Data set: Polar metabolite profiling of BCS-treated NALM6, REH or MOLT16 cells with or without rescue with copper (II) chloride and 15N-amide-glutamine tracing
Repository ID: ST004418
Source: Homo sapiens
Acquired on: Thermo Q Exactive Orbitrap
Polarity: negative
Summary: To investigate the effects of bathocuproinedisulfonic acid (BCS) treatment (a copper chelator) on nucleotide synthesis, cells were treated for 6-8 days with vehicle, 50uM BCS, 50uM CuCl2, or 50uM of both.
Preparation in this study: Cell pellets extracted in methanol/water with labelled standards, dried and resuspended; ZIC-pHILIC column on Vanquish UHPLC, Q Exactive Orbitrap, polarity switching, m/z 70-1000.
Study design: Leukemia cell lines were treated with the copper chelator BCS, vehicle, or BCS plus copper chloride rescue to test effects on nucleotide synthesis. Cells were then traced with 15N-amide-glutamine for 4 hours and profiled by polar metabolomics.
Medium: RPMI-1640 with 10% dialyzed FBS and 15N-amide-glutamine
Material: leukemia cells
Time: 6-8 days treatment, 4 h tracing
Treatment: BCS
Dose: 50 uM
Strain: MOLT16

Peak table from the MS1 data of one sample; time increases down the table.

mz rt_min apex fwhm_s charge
98.025 7.95 3.5e5 66 -
400.074 7.95 2.8e5 16 -
164.058 7.95 2.3e5 23 -
478.104 7.95 2.0e5 19 -
426.071 7.95 1.7e5 14 -
405.085 7.95 1.7e5 15 -
418.083 7.95 1.5e5 22 -
389.066 7.97 2.4e5 13 -
328.068 7.97 1.7e5 19 -
232.047 7.98 4.8e5 15 -
399.090 7.98 3.8e5 13 -
402.049 7.98 2.1e5 12 -
251.998 7.98 1.8e5 12 -
422.075 7.98 1.6e5 19 -
333.064 7.98 1.5e5 15 -
388.070 7.98 1.4e5 12 -
346.060 7.99 1.5e5 16 -
334.059 8.00 5.4e5 13 -
248.091 8.00 3.0e5 8 -
243.063 8.00 2.6e5 18 -
131.037 8.00 2.2e5 15 -
376.033 8.00 1.9e5 7 -
116.985 8.00 1.8e5 40 -
203.021 8.00 1.7e5 12 -
189.968 8.00 1.5e5 20 -
318.064 8.02 3.0e5 10 -
277.038 8.02 2.1e6 12 -
380.065 8.02 1.3e6 11 1
477.070 8.02 1.3e6 11 -
375.038 8.02 1.0e6 10 -
336.075 8.02 7.1e5 10 -
346.079 8.02 6.5e5 22 -
276.041 8.02 6.0e5 10 -
328.052 8.02 4.1e5 9 -
132.020 8.02 3.5e5 21 -
335.077 8.02 2.7e5 5 -
333.028 8.02 2.5e5 11 -
393.050 8.02 2.5e5 7 -
495.081 8.02 2.4e5 13 -
290.070 8.02 2.3e5 9 -
319.068 8.02 2.1e5 13 -
433.080 8.04 1.5e6 9 1
361.058 8.04 9.7e5 9 -
377.053 8.04 6.7e5 12 -
466.102 8.04 1.9e5 16 -
465.070 8.04 1.8e5 12 -
351.039 8.04 1.8e5 10 -
123.058 8.05 1.1e6 12 -
110.026 8.05 3.8e5 57 -
432.084 8.05 3.7e5 10 -
379.069 8.05 3.7e5 11 -
523.133 8.05 3.1e5 9 -
476.072 8.05 3.1e5 10 -
379.033 8.05 2.3e5 11 -
270.008 8.05 1.9e5 13 -
455.041 8.05 1.8e5 20 -
458.043 8.05 1.5e5 9 -
353.037 8.05 1.4e5 15 -
467.086 8.05 1.4e5 12 -
578.932 8.05 1.4e5 12 -
478.074 8.07 2.2e5 11 -
397.008 8.07 2.1e5 13 -
320.063 8.07 1.9e6 18 1
153.068 8.07 1.4e6 12 -
86.025 8.07 7.6e5 45 -
255.063 8.07 7.1e5 11 1
130.024 8.07 5.7e5 4 -
204.052 8.07 4.8e5 19 -
152.061 8.07 4.4e5 10 -
222.063 8.07 3.9e5 12 -
345.028 8.07 3.3e5 11 -
394.081 8.07 2.1e5 12 -
163.080 8.07 1.9e5 9 -
216.052 8.07 1.7e5 18 -
164.040 8.07 1.6e5 13 -
130.089 8.07 1.5e5 6 -
344.977 8.07 1.4e5 12 -
123.011 8.07 1.4e5 10 -
374.042 8.10 2.9e5 11 -
231.033 8.10 2.3e5 10 -
415.100 8.10 2.2e5 15 1
278.041 8.10 2.0e5 13 -
254.699 8.12 1.4e5 10 -
376.051 8.12 9.6e5 25 -
163.017 8.12 5.7e5 23 -
266.999 8.12 4.2e5 11 -
401.066 8.12 2.9e5 8 -
403.556 8.12 2.7e5 16 -
808.120 8.12 2.4e5 9 -
81.046 8.12 2.3e5 38 -
275.022 8.14 1.4e5 13 -
393.079 8.15 6.9e5 9 -
402.992 8.15 6.7e5 12 -
153.032 8.15 4.8e5 20 -
290.058 8.15 4.3e5 13 -
247.064 8.15 3.6e5 11 -
127.022 8.15 2.4e5 12 -
173.083 8.15 2.4e5 10 -
401.085 8.15 1.9e5 32 -
83.763 8.15 1.8e5 10 -
187.043 8.15 1.7e5 6 -
314.053 8.15 1.6e5 13 -
332.044 8.15 1.6e5 15 -
403.112 8.15 1.5e5 6 -
291.054 8.16 1.6e6 13 -
372.073 8.16 7.7e5 9 -
229.959 8.16 6.7e5 12 -
352.094 8.16 4.0e5 9 -
355.053 8.17 1.9e6 27 1
212.076 8.17 1.3e6 153 -
367.070 8.17 1.1e6 10 1
246.062 8.17 5.9e5 11 -
370.064 8.17 3.5e5 12 -
121.042 8.17 3.4e5 20 -
366.073 8.17 3.0e5 7 -
91.022 8.17 2.4e5 58 -
377.035 8.17 2.1e5 28 -
85.010 8.17 2.0e5 7 -
124.990 8.17 1.6e5 9 -
353.090 8.19 1.8e6 10 1
392.096 8.19 3.1e5 12 -
163.019 8.19 1.1e6 7 -
71.014 8.19 1.1e6 10 -
446.991 8.19 6.9e5 11 1
109.042 8.19 6.7e5 15 -
219.052 8.19 4.6e5 13 -
375.086 8.19 4.2e5 7 1
387.067 8.19 2.9e5 8 1
344.079 8.19 2.3e5 6 -
338.051 8.19 2.2e5 12 -
394.009 8.19 2.1e5 15 -
292.057 8.19 2.0e5 12 -
411.090 8.19 2.0e5 12 -
185.008 8.19 1.8e5 10 -
145.032 8.19 1.5e5 9 -
484.096 8.19 1.5e5 16 -
369.014 8.21 1.8e6 13 1
195.052 8.22 2.1e6 15 -
345.075 8.22 8.9e5 9 -
157.063 8.22 4.4e5 10 -
355.106 8.22 3.0e5 8 -
364.058 8.22 2.4e5 6 -
515.036 8.22 2.2e5 11 -
176.058 8.22 2.1e5 7 -
355.070 8.22 1.9e5 9 -
244.047 8.22 1.7e5 9 -
245.079 8.22 1.7e5 10 -
307.193 8.22 1.6e5 3 -
170.047 8.22 1.5e5 7 -
449.007 8.22 1.4e5 9 -
353.009 8.24 7.0e5 12 -
305.025 8.24 2.0e5 12 -
117.021 8.24 1.4e6 7 -
292.068 8.24 6.5e5 48 -
262.062 8.24 5.0e5 10 -
258.023 8.24 4.8e5 7 -
349.014 8.24 4.7e5 13 -
103.001 8.24 4.0e5 10 -
371.029 8.24 3.4e5 9 -
249.043 8.24 3.4e5 16 -
219.176 8.24 2.7e5 63 -
101.005 8.24 2.3e5 6 -
351.003 8.24 2.1e5 9 -
139.053 8.24 1.7e5 16 -
293.070 8.26 4.6e5 10 -
245.044 8.27 1.8e6 10 1
76.970 8.27 5.3e5 66 -
338.078 8.27 5.0e5 10 -
322.002 8.27 4.1e5 10 -
135.022 8.27 4.0e5 4 -
262.018 8.27 3.8e5 10 -
96.978 8.27 2.7e5 53 -
247.027 8.27 2.6e5 13 -
273.062 8.27 2.4e5 4 -
73.030 8.27 2.1e5 25 -
324.099 8.27 2.1e5 11 -
138.970 8.27 2.1e5 6 -
534.024 8.27 1.6e5 10 -
279.033 8.27 1.6e5 9 -
250.058 8.27 1.5e5 4 -
349.039 8.29 1.7e6 14 -
341.019 8.29 2.1e6 11 1
104.008 8.29 1.6e6 15 -
99.009 8.29 1.2e6 13 -
325.095 8.29 7.6e5 14 -
428.095 8.29 6.3e5 19 1
157.013 8.29 4.2e5 10 -
418.996 8.29 4.1e5 10 1
323.008 8.29 4.1e5 8 -
141.021 8.29 3.5e5 17 -
275.003 8.29 3.0e5 15 -
352.070 8.29 2.9e5 20 -
102.976 8.29 2.8e5 16 -
512.041 8.29 2.6e5 6 -
325.059 8.29 2.4e5 16 -
203.038 8.29 2.3e5 10 -
315.034 8.29 2.1e5 15 -
282.061 8.29 2.0e5 9 -
428.079 8.29 1.9e5 7 -
411.068 8.29 1.9e5 4 -
